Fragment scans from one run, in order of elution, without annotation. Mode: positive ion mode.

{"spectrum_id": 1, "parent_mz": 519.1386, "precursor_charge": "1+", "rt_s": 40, "msms": [[299.0616,100],[167.0555,44],[344.9765,21],[91.0578,18],[415.0374,14],[149.0448,11],[281.0511,11],[334.2859,10],[239.0948,10],[73.0475,8],[359.0274,7],[334.2449,6],[223.0642,5],[271.2126,4]]}

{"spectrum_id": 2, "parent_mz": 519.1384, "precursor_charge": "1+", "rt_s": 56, "msms": [[299.0616,100],[167.0551,32],[344.9766,17],[91.0579,14],[415.0363,14],[359.0277,12],[281.0511,12],[334.2919,10],[149.0450,9],[239.0952,8],[73.0476,5],[223.0637,5],[422.3110,4]]}

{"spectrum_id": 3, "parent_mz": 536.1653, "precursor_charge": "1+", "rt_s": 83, "msms": [[299.0614,100],[167.0554,25],[415.0364,22],[281.0516,10],[344.9771,10],[334.3093,10],[149.0450,10],[91.0577,9],[359.0294,9],[239.0951,9],[223.0622,6],[503.1081,5],[422.3129,4]]}

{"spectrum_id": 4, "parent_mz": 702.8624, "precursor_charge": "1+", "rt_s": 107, "msms": [[226.9514,100],[362.9263,19],[158.9640,16],[90.9771,8],[294.9390,7],[430.9138,4]]}

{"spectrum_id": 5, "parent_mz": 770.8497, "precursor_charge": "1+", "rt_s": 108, "msms": [[226.9514,100],[362.9248,26],[158.9641,13],[430.9161,12],[90.9773,7],[294.9394,7]]}

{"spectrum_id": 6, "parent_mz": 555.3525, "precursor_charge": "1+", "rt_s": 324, "msms": [[127.1117,100],[221.1532,83],[465.2987,65],[155.1065,62],[125.0963,60],[483.3090,55],[447.2895,49],[159.1170,49],[71.0498,44],[165.1273,43],[153.0917,41],[105.0700,37],[295.1699,37],[163.1115,37],[93.0705,32],[112.9715,31],[475.7954,31],[141.0910,30]]}

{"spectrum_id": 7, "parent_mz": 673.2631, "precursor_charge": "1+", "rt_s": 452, "msms": [[673.2634,100],[642.2455,12],[556.2085,6],[541.1889,4],[154.0054,3],[166.8322,3]]}

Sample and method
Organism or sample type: Rhus copallinum
MS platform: Orbitrap Fusion
Material: stem
Setting: botanical garden, adult live plants
Study: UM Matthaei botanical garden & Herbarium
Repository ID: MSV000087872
